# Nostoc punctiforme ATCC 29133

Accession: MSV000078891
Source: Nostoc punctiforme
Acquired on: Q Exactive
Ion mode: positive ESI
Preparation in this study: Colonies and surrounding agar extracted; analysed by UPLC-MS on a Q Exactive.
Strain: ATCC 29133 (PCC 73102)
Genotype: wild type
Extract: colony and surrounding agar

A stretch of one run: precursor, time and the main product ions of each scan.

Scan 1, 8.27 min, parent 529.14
[368.885] 23
[378.869] 44
[388.980] 27
[396.880] 53
[414.888] 27
[428.851] 100
[429.852] 23
[430.848] 22
[446.862] 85
[463.176] 19
[466.955] 57
[481.148] 23
[483.135] 23
[527.365] 25

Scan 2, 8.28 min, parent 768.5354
[84.081] 2
[92.046] 4
[102.091] 66
[123.117] 4
[166.159] 5
[184.169] 10
[302.194] 8
[385.267] 37
[386.273] 6
[467.346] 30
[468.352] 7
[585.373] 15
[586.375] 3
[768.533] 100

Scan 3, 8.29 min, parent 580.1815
[140.068] 17
[388.980] 11
[406.991] 6
[428.851] 33
[429.849] 6
[446.862] 33
[447.862] 7
[463.177] 22
[464.874] 8
[466.958] 32
[467.961] 5
[484.969] 5
[495.203] 100
[496.207] 25

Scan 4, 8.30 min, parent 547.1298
[157.083] 100
[219.053] 13
[282.905] 15
[350.890] 12
[370.994] 6
[404.968] 34
[413.263] 33
[428.851] 14
[463.178] 62
[472.955] 15
[476.810] 7
[479.143] 15
[485.357] 60
[501.123] 10

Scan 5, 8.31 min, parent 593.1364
[91.058] 13
[92.046] 22
[157.083] 8
[206.102] 12
[288.920] 11
[355.069] 28
[462.814] 10
[463.172] 9
[479.144] 8
[483.111] 19
[501.123] 100
[502.127] 12
[512.785] 8
[547.129] 35

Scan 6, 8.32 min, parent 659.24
[92.046] 7
[107.967] 6
[110.071] 8
[279.074] 7
[321.085] 16
[347.099] 8
[365.111] 8
[405.104] 14
[461.131] 8
[463.175] 5
[466.956] 24
[479.142] 100
[480.146] 16
[525.146] 21

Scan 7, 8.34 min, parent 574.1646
[92.040] 14
[107.967] 14
[232.927] 13
[279.075] 34
[321.085] 45
[347.098] 55
[362.883] 42
[365.111] 62
[380.894] 33
[405.105] 51
[479.142] 100
[480.143] 12
[506.817] 41
[542.137] 14

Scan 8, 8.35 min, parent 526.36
[102.091] 97
[123.116] 7
[279.074] 8
[321.084] 11
[334.726] 8
[347.100] 8
[365.110] 11
[375.765] 20
[376.266] 11
[405.105] 12
[461.131] 12
[479.142] 36
[480.145] 9
[526.359] 100

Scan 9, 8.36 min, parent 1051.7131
[92.046] 5
[102.091] 44
[157.083] 5
[184.169] 10
[385.268] 21
[386.273] 4
[467.345] 27
[468.350] 10
[668.449] 22
[669.442] 6
[750.521] 21
[751.530] 4
[868.547] 10
[1051.709] 100

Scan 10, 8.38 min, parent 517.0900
[107.967] 12
[157.083] 9
[267.927] 8
[299.060] 8
[303.005] 15
[321.017] 11
[353.125] 16
[387.982] 14
[404.968] 10
[408.084] 100
[409.087] 12
[428.841] 19
[430.839] 8
[446.846] 12

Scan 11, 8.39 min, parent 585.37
[102.091] 46
[157.083] 7
[184.169] 5
[202.106] 13
[284.184] 21
[302.195] 4
[370.993] 8
[385.268] 16
[402.210] 5
[404.969] 5
[408.085] 4
[467.347] 5
[485.355] 4
[585.373] 100

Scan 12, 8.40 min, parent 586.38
[102.091] 100
[107.967] 12
[157.083] 22
[184.169] 12
[202.107] 30
[284.184] 52
[302.194] 13
[370.992] 19
[385.268] 29
[402.210] 21
[404.970] 11
[408.084] 13
[485.355] 14
[586.375] 93

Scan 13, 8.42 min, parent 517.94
[107.967] 12
[157.083] 16
[167.055] 9
[267.929] 12
[299.060] 28
[303.005] 20
[321.015] 18
[338.007] 13
[384.956] 13
[387.982] 21
[404.968] 34
[408.083] 100
[409.085] 17
[428.841] 10

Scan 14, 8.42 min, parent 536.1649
[107.967] 22
[157.083] 27
[167.055] 32
[236.043] 27
[299.061] 100
[300.060] 28
[303.005] 94
[321.016] 82
[338.006] 25
[384.959] 33
[404.969] 66
[415.034] 26
[421.957] 79
[439.969] 31

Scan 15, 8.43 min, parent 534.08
[157.084] 11
[236.044] 27
[338.006] 9
[354.998] 11
[384.958] 35
[398.880] 11
[402.846] 19
[402.970] 28
[404.972] 17
[408.084] 100
[409.088] 19
[428.845] 19
[468.956] 25
[506.819] 10

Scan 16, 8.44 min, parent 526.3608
[102.091] 100
[107.967] 14
[157.083] 18
[279.073] 15
[288.920] 14
[321.084] 21
[347.100] 17
[365.110] 19
[375.765] 18
[405.105] 18
[461.131] 21
[479.142] 57
[480.144] 14
[526.359] 90

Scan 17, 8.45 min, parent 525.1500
[102.091] 100
[123.116] 14
[157.083] 17
[279.073] 18
[321.084] 23
[333.085] 10
[347.099] 19
[351.094] 10
[365.110] 22
[375.764] 16
[405.103] 18
[461.130] 25
[479.141] 38
[523.199] 11

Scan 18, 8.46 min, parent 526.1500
[102.091] 100
[103.095] 7
[107.967] 19
[123.117] 10
[157.083] 20
[279.074] 11
[288.922] 11
[321.085] 16
[347.101] 9
[365.111] 10
[375.765] 11
[405.104] 9
[461.130] 17
[479.140] 23

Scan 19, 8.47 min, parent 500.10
[107.967] 6
[157.083] 17
[232.927] 9
[250.938] 8
[303.006] 9
[319.996] 5
[321.016] 10
[338.006] 16
[342.997] 14
[370.993] 20
[391.094] 25
[392.102] 5
[408.083] 100
[409.087] 17

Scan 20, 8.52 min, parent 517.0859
[107.967] 19
[321.018] 13
[353.125] 11
[384.959] 11
[387.981] 15
[401.053] 13
[408.083] 100
[409.086] 19
[428.838] 26
[430.834] 11
[446.848] 12
[471.131] 45
[472.134] 11
[489.138] 18

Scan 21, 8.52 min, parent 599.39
[102.091] 19
[107.967] 7
[216.122] 11
[298.199] 12
[385.267] 9
[470.928] 4
[483.811] 7
[485.006] 3
[508.779] 4
[512.797] 5
[517.792] 3
[536.773] 3
[553.123] 3
[599.387] 100

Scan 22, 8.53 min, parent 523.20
[86.097] 5
[90.977] 5
[107.967] 12
[132.102] 12
[261.144] 27
[262.147] 8
[282.904] 14
[300.914] 8
[350.889] 4
[389.059] 100
[390.062] 9
[408.961] 4
[485.356] 9
[523.196] 15

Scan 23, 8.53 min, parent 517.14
[107.967] 18
[267.929] 16
[353.126] 19
[401.053] 27
[408.083] 100
[409.088] 15
[419.066] 12
[428.838] 33
[430.840] 13
[446.850] 18
[451.032] 14
[471.130] 80
[472.133] 18
[489.140] 38

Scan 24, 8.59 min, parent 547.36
[110.071] 12
[157.083] 100
[219.053] 16
[350.890] 28
[370.990] 12
[404.967] 37
[413.266] 38
[428.854] 23
[454.826] 35
[472.954] 35
[476.808] 17
[485.357] 44
[494.814] 17
[547.365] 13

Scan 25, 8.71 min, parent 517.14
[107.967] 75
[232.927] 33
[267.927] 59
[353.125] 49
[401.052] 30
[407.822] 35
[408.084] 39
[428.841] 100
[430.837] 36
[446.849] 69
[447.851] 33
[452.827] 30
[471.132] 58
[489.140] 33

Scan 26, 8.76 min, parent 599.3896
[102.091] 81
[103.095] 4
[123.117] 11
[184.169] 8
[216.122] 42
[217.125] 4
[298.200] 23
[302.195] 11
[385.268] 18
[386.272] 4
[416.226] 8
[467.345] 5
[483.808] 3
[599.387] 100

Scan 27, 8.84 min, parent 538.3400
[107.967] 55
[167.055] 21
[282.904] 50
[299.060] 32
[300.062] 27
[300.914] 34
[303.003] 10
[321.015] 11
[428.851] 100
[429.850] 28
[434.811] 10
[446.863] 90
[447.860] 12
[452.825] 32

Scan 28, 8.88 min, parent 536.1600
[107.967] 36
[167.055] 39
[239.094] 11
[299.061] 100
[300.062] 9
[302.930] 11
[303.004] 36
[321.016] 11
[404.970] 8
[415.037] 25
[421.959] 20
[439.968] 9
[466.818] 10
[506.815] 8

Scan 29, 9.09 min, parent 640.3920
[107.967] 19
[123.116] 19
[216.122] 100
[288.920] 23
[298.200] 26
[350.891] 29
[391.741] 43
[418.879] 25
[508.782] 23
[526.792] 25
[533.331] 40
[533.831] 28
[548.772] 21
[640.395] 58

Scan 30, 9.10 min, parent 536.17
[86.097] 22
[107.967] 38
[167.055] 25
[299.060] 100
[300.062] 25
[302.928] 20
[321.016] 19
[359.025] 12
[404.969] 11
[415.036] 23
[421.838] 10
[421.958] 10
[466.822] 22
[506.817] 11

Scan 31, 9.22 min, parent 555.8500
[90.977] 21
[107.967] 47
[232.927] 44
[250.938] 32
[282.906] 18
[288.920] 30
[344.873] 32
[350.889] 51
[362.884] 100
[380.894] 70
[416.844] 35
[426.827] 25
[444.837] 37
[474.827] 23

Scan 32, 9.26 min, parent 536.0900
[86.097] 24
[107.967] 36
[167.055] 36
[299.060] 100
[300.061] 27
[302.929] 21
[303.004] 23
[344.973] 12
[359.025] 20
[397.022] 15
[415.034] 26
[421.838] 28
[421.956] 12
[495.056] 33

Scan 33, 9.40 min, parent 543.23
[70.066] 2
[107.967] 12
[110.071] 7
[416.837] 2
[497.225] 100
[498.228] 23
[541.116] 5

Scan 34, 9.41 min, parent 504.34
[89.060] 88
[90.977] 30
[107.967] 26
[133.086] 100
[177.112] 27
[220.934] 22
[232.926] 23
[250.937] 20
[282.904] 21
[350.891] 49
[388.843] 45
[392.858] 21
[416.836] 31
[428.852] 21

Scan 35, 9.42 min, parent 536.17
[107.967] 34
[167.055] 32
[284.916] 9
[299.060] 100
[300.062] 11
[302.929] 11
[303.004] 22
[321.017] 19
[415.034] 24
[421.840] 21
[421.955] 19
[449.834] 10
[452.823] 8
[466.817] 12

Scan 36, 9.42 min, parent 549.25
[90.977] 8
[92.046] 9
[107.967] 8
[220.933] 8
[282.904] 9
[300.914] 7
[350.890] 15
[419.840] 6
[428.847] 9
[480.842] 6
[481.260] 100
[482.262] 21
[485.356] 7
[503.239] 7

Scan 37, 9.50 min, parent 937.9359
[920.426] 21
[920.925] 47
[921.425] 24
[921.922] 14
[922.930] 23
[923.431] 26
[926.925] 10
[928.933] 14
[929.427] 25
[929.926] 20
[930.423] 13
[935.928] 29
[936.433] 20
[937.936] 100

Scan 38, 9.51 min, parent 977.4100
[922.404] 25
[922.904] 14
[930.390] 16
[930.912] 100
[931.412] 96
[931.916] 47
[932.416] 25
[937.420] 15
[938.895] 86
[939.397] 80
[939.900] 49
[945.918] 26
[946.418] 26
[946.920] 13

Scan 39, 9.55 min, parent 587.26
[86.097] 18
[90.977] 6
[92.047] 32
[107.967] 24
[288.921] 10
[350.892] 32
[388.843] 6
[433.835] 7
[454.829] 8
[461.830] 7
[476.813] 7
[511.810] 8
[541.252] 100
[542.254] 30

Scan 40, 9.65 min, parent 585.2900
[51.037] 4
[92.039] 8
[107.967] 21
[153.081] 5
[296.690] 4
[381.245] 5
[426.827] 6
[454.825] 18
[476.805] 10
[510.070] 5
[511.807] 7
[583.294] 17
[585.287] 100

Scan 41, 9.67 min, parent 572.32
[107.967] 6
[220.933] 2
[232.927] 7
[250.938] 6
[288.921] 4
[350.891] 9
[362.884] 13
[380.895] 7
[461.832] 7
[570.316] 100
[572.319] 9

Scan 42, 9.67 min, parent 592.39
[87.044] 5
[89.060] 100
[90.063] 5
[90.977] 6
[107.967] 5
[133.086] 78
[177.111] 8
[232.927] 18
[239.094] 5
[250.938] 6
[285.008] 5
[355.068] 17
[380.893] 5
[506.813] 8

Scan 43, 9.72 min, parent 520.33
[89.060] 33
[90.977] 21
[107.967] 24
[133.086] 33
[220.934] 22
[267.927] 26
[282.904] 41
[299.060] 42
[300.914] 24
[350.891] 100
[392.858] 19
[404.966] 28
[412.861] 19
[452.826] 22

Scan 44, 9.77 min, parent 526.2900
[90.977] 5
[102.091] 6
[107.967] 39
[157.083] 3
[171.134] 3
[220.934] 10
[244.096] 3
[282.903] 4
[287.790] 3
[288.921] 17
[305.911] 6
[354.882] 3
[457.810] 4
[526.290] 100

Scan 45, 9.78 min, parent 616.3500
[86.096] 2
[90.977] 3
[92.046] 4
[107.967] 8
[282.904] 3
[350.891] 16
[366.390] 2
[426.830] 2
[494.820] 3
[500.800] 5
[571.355] 2
[602.888] 3
[614.342] 100
[616.349] 15

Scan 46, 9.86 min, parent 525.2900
[86.096] 1
[90.977] 2
[102.091] 3
[107.967] 7
[138.149] 1
[220.934] 2
[282.906] 1
[288.921] 6
[371.870] 1
[392.857] 2
[417.835] 1
[523.268] 12
[523.772] 7
[525.287] 100

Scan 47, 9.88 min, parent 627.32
[72.081] 10
[83.110] 6
[86.097] 14
[98.107] 7
[107.967] 11
[179.818] 8
[288.920] 9
[366.910] 8
[625.314] 8
[627.316] 100

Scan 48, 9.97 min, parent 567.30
[86.097] 5
[90.977] 5
[107.967] 24
[131.001] 5
[282.902] 6
[300.910] 5
[350.889] 6
[375.033] 5
[428.850] 22
[446.867] 15
[454.827] 6
[457.996] 6
[494.813] 14
[567.297] 100

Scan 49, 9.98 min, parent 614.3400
[56.022] 6
[107.967] 55
[174.965] 8
[356.834] 9
[357.064] 9
[476.809] 7
[494.819] 16
[500.805] 11
[612.325] 11
[614.342] 100

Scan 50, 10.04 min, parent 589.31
[107.967] 28
[250.938] 17
[282.903] 19
[288.922] 29
[300.915] 16
[350.891] 100
[362.884] 32
[379.874] 16
[380.894] 20
[397.885] 33
[461.829] 17
[480.846] 22
[496.828] 19
[589.312] 96

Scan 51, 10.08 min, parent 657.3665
[86.097] 4
[93.893] 3
[101.936] 3
[107.967] 13
[204.128] 4
[288.921] 5
[350.890] 6
[516.068] 4
[522.541] 4
[655.347] 18
[655.850] 17
[657.363] 100

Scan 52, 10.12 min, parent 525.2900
[90.977] 2
[92.039] 3
[102.091] 6
[107.967] 11
[220.934] 3
[288.922] 8
[392.859] 7
[416.848] 2
[434.854] 2
[461.822] 2
[462.815] 3
[482.821] 2
[523.269] 5
[525.287] 100

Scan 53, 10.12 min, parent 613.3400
[92.046] 6
[107.967] 26
[355.069] 12
[357.064] 4
[396.219] 3
[418.978] 3
[437.902] 3
[494.820] 4
[522.793] 4
[567.786] 3
[608.573] 3
[611.324] 10
[611.822] 5
[613.338] 100

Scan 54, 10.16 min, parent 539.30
[90.977] 16
[107.967] 44
[220.934] 8
[282.904] 37
[300.915] 21
[362.883] 15
[412.858] 6
[424.828] 7
[428.852] 35
[446.860] 14
[452.825] 20
[466.816] 14
[471.818] 6
[539.302] 100

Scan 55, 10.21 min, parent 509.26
[86.097] 4
[90.977] 7
[92.039] 4
[107.967] 52
[220.933] 11
[258.024] 3
[288.922] 21
[354.881] 3
[399.858] 4
[416.838] 8
[428.837] 5
[446.850] 3
[447.149] 3
[509.253] 100

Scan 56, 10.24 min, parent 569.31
[107.967] 6
[350.893] 2
[454.827] 2
[459.805] 2
[460.810] 1
[464.934] 2
[476.806] 2
[477.811] 2
[483.815] 2
[494.817] 10
[498.807] 1
[506.818] 7
[567.299] 2
[569.314] 100

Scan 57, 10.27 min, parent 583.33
[92.039] 7
[107.967] 14
[282.903] 13
[350.891] 12
[412.860] 8
[452.827] 7
[466.819] 43
[467.821] 12
[468.819] 6
[474.830] 7
[484.829] 7
[492.817] 16
[513.808] 7
[583.329] 100

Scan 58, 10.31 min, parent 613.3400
[60.935] 3
[107.967] 35
[171.854] 4
[231.980] 3
[245.243] 3
[317.905] 4
[340.695] 3
[355.069] 4
[357.067] 7
[494.818] 5
[533.627] 3
[566.777] 4
[611.321] 4
[613.340] 100

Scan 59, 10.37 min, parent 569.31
[92.040] 5
[107.967] 8
[350.892] 2
[438.831] 5
[454.826] 5
[459.804] 3
[460.807] 3
[476.808] 2
[494.817] 11
[506.817] 7
[546.281] 5
[546.783] 4
[567.296] 2
[569.312] 100

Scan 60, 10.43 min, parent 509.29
[90.977] 1
[107.967] 12
[220.934] 4
[288.921] 5
[360.851] 1
[385.965] 1
[398.833] 1
[420.833] 1
[428.842] 1
[444.835] 1
[446.857] 1
[494.298] 1
[509.293] 100
